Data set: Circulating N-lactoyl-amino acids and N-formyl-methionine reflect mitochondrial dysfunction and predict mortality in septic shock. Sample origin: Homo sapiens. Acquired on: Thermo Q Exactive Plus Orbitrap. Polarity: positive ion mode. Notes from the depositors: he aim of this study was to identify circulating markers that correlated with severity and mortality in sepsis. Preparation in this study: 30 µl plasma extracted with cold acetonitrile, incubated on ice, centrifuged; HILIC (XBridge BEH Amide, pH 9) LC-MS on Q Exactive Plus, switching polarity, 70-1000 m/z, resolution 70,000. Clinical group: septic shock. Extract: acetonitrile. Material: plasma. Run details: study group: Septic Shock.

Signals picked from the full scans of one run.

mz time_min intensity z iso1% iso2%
123.079 1.41 3.0e8 - - -
124.087 1.41 1.5e8 - - -
81.045 1.41 1.2e7 - - -
137.095 1.41 1.5e6 - - -
149.023 1.45 1.6e6 - - -
338.151 1.46 1.4e9 1 17 2
198.058 1.46 2.3e7 1 10 5
328.111 1.46 9.0e6 1 17 -
676.297 1.46 5.1e6 1 22 -
88.076 1.46 1.5e6 - - -
346.122 1.48 1.2e8 1 17 4
331.157 1.48 4.4e6 1 24 33
86.950 1.48 1.7e6 - - -
820.619 1.48 1.6e6 1 53 -
84.536 1.48 1.5e6 - - -
818.604 1.48 1.5e6 1 59 -
810.599 1.50 3.3e7 1 52 18
806.568 1.50 2.7e7 1 53 -
808.583 1.50 2.4e7 1 49 -
794.604 1.50 1.3e7 1 46 19
378.111 1.50 1.0e7 1 16 5
766.573 1.50 8.8e6 1 53 -
834.599 1.50 6.9e6 1 49 -
792.589 1.50 4.6e6 1 48 -
363.216 1.50 3.8e6 1 20 -
262.038 1.50 2.7e6 1 11 -
832.584 1.50 2.2e6 1 70 -
87.062 1.50 1.8e6 - - -
356.139 1.50 1.6e6 - - -
90.065 1.50 1.4e6 - - -
374.151 1.52 1.1e8 1 20 2
782.568 1.52 8.3e7 1 49 -
780.553 1.52 7.8e6 1 45 -
768.588 1.52 6.4e6 1 46 26
784.583 1.54 4.0e7 1 44 -
184.073 1.54 2.5e6 - - -
87.398 1.54 2.3e6 1 8 -
742.573 1.54 2.0e6 1 49 -
110.060 1.54 2.0e6 - - -
87.174 1.54 1.6e6 - - -
758.569 1.56 1.5e8 1 47 -
152.070 1.56 7.7e7 1 9 -
786.599 1.56 4.6e7 1 48 23
84.284 1.56 9.0e6 - - -
756.553 1.56 8.2e6 1 52 -
84.395 1.56 3.9e6 - - -
730.537 1.56 2.9e6 1 39 -
431.315 1.56 2.7e6 1 29 -
354.145 1.56 1.6e6 1 16 -
772.583 1.56 1.6e6 1 46 -
760.584 1.58 1.1e8 1 43 11
732.553 1.58 2.3e7 1 45 -
84.619 1.58 2.5e6 - - -
706.537 1.58 2.1e6 1 41 13
746.567 1.58 1.9e6 1 36 10
744.588 1.58 1.9e6 1 46 -
744.552 1.58 1.7e6 1 50 -
746.604 1.58 1.6e6 1 52 19
195.088 1.60 4.1e6 - - -
390.146 1.60 2.1e6 1 18 -
349.237 1.60 1.7e6 1 28 -
311.164 1.60 1.6e6 - - -
332.140 1.62 4.5e7 1 19 2
472.217 1.62 2.1e7 1 23 5
114.091 1.62 2.1e7 1 7 -
362.116 1.62 1.8e7 1 18 4
389.162 1.62 1.5e7 1 22 31
403.361 1.62 1.3e7 1 24 4
703.574 1.62 1.3e7 1 45 11
426.357 1.62 1.3e7 1 28 -
701.558 1.62 8.7e6 1 44 -
400.342 1.62 6.9e6 1 22 -
412.097 1.62 6.3e6 1 17 -
392.161 1.62 6.1e6 1 20 -
356.161 1.62 4.5e6 1 16 -
430.243 1.62 4.2e6 1 23 -
398.326 1.62 4.2e6 1 26 -
312.171 1.62 4.0e6 1 16 -
424.342 1.62 3.9e6 1 25 -
149.023 1.62 3.8e6 - - -
207.149 1.62 3.2e6 1 15 -
675.543 1.62 3.1e6 1 42 11
360.101 1.62 2.9e6 1 13 -
428.279 1.62 2.4e6 1 32 -
214.053 1.62 2.1e6 - - -
279.159 1.62 2.0e6 1 16 -
729.590 1.62 1.9e6 1 41 25
381.367 1.64 1.5e7 1 21 3
214.089 1.64 1.3e7 1 10 4
316.111 1.64 7.0e6 1 18 5
151.099 1.64 3.3e6 1 10 -
811.666 1.64 1.8e6 1 53 -
365.232 1.66 5.3e6 1 23 4
524.371 1.66 4.5e6 1 30 5
370.295 1.66 1.8e6 1 21 -
299.139 1.66 1.7e6 1 19 -
544.339 1.68 1.9e6 1 29 -
345.136 1.70 1.2e7 1 19 29
522.355 1.70 1.1e7 1 29 -
520.339 1.72 8.0e6 1 27 -
201.046 1.72 5.9e6 1 13 29
268.109 1.72 5.6e6 1 12 -
287.131 1.72 5.3e6 1 18 34
285.135 1.72 1.4e6 1 13 -
496.339 1.73 2.3e7 1 27 5
302.215 1.73 1.9e6 1 20 -
312.135 1.75 2.0e7 1 14 2
184.060 1.75 8.6e6 1 8 -
137.071 1.75 2.2e6 1 7 3
342.264 1.75 1.9e6 1 22 -
494.324 1.77 1.7e6 1 25 -
296.140 1.79 5.9e6 1 14 -
472.217 1.83 8.6e6 1 23 5
249.097 1.83 5.4e6 1 10 1
426.357 1.83 2.7e6 1 29 -
430.243 1.83 1.8e6 1 25 -
149.023 1.83 1.8e6 - - -
157.049 1.83 1.4e6 1 8 -
403.360 1.85 3.4e6 1 24 -
701.558 1.85 1.8e6 1 46 -
400.342 1.85 1.8e6 1 26 -
428.279 1.85 1.7e6 1 29 -
271.079 1.85 1.6e6 1 11 -
100.076 1.87 7.1e6 1 5 -
346.156 1.87 3.3e6 1 18 -
392.091 1.87 2.8e6 1 19 4
398.326 1.87 1.4e6 1 23 -
381.367 1.91 4.8e6 1 19 3
207.059 1.93 2.4e7 1 10 4
311.103 1.93 4.3e6 1 16 2
181.072 1.93 1.4e6 1 7 -
345.136 1.97 9.4e6 1 19 31
283.175 1.97 6.3e6 1 13 -
287.131 1.97 4.1e6 1 17 29
327.201 1.97 2.5e6 - - -
225.069 1.97 2.1e6 1 11 4
175.086 1.97 1.8e6 1 11 -
344.228 1.99 1.8e7 1 15 2
300.201 1.99 1.2e7 1 13 1
239.149 1.99 1.1e7 1 11 1
195.123 1.99 6.1e6 1 8 -
256.175 1.99 3.3e6 1 9 -
388.254 2.01 1.7e7 1 17 3
432.280 2.01 1.1e7 1 19 4
476.306 2.03 6.7e6 1 22 4
185.128 2.09 1.0e7 1 9 -
118.086 2.09 3.2e6 1 6 -
520.336 2.11 4.2e6 - - -
332.106 2.11 1.7e6 1 18 -
564.358 2.11 1.7e6 1 27 -
159.076 2.13 3.2e6 1 7 -
372.201 2.17 2.2e6 1 20 -
104.071 2.19 2.1e6 1 4 -
524.371 2.19 2.0e6 - - -
220.060 2.21 1.1e7 1 12 1
302.215 2.21 2.5e6 - - -
194.104 2.21 2.4e6 1 9 -
523.359 2.21 1.6e6 - - -
153.066 2.26 4.4e7 1 8 -
496.339 2.26 1.2e7 1 26 4
522.355 2.26 5.0e6 - - -
177.127 2.26 3.6e6 1 14 -
393.151 2.26 2.3e6 1 20 3
274.183 2.28 1.7e6 - - -
333.051 2.28 1.5e6 1 11 5
189.106 2.32 3.7e6 1 8 4
269.059 2.34 3.6e6 1 11 -
136.039 2.34 3.4e6 1 7 -
154.050 2.34 1.8e6 1 7 -
151.061 2.38 2.8e6 1 6 -
177.127 2.40 3.6e6 - - -
311.069 2.40 1.7e6 - - -
360.101 2.42 7.8e6 1 19 4
388.196 2.42 4.0e6 1 21 3
314.232 2.46 1.4e6 1 19 -
270.125 2.48 2.0e6 1 12 -
228.069 2.63 3.5e6 1 10 5
172.040 2.63 1.7e6 - - -
86.060 2.67 1.7e6 1 5 -
285.063 2.68 4.6e6 - - -
159.092 2.68 3.1e6 - - -
211.119 2.70 3.6e6 1 10 -
167.093 2.72 3.6e6 1 9 -
291.235 2.74 1.9e7 1 16 1
310.085 2.78 2.0e7 1 13 4
188.070 2.78 5.2e6 - - -
121.028 2.78 4.9e6 1 7 -
271.165 2.78 3.1e6 1 14 -
293.147 2.78 2.9e6 1 13 -
235.119 2.78 1.6e6 1 11 -
128.082 2.80 8.8e6 1 5 -
159.092 2.86 3.2e6 1 11 -
247.108 2.90 8.0e7 1 14 1
269.089 2.90 1.8e7 1 14 1
190.050 2.90 1.6e7 1 10 -
201.102 2.90 8.1e6 - - -
229.097 2.90 5.9e6 1 15 -
205.097 2.90 5.1e6 1 11 -
130.065 2.90 2.9e6 - - -
583.254 2.90 1.8e6 - - -
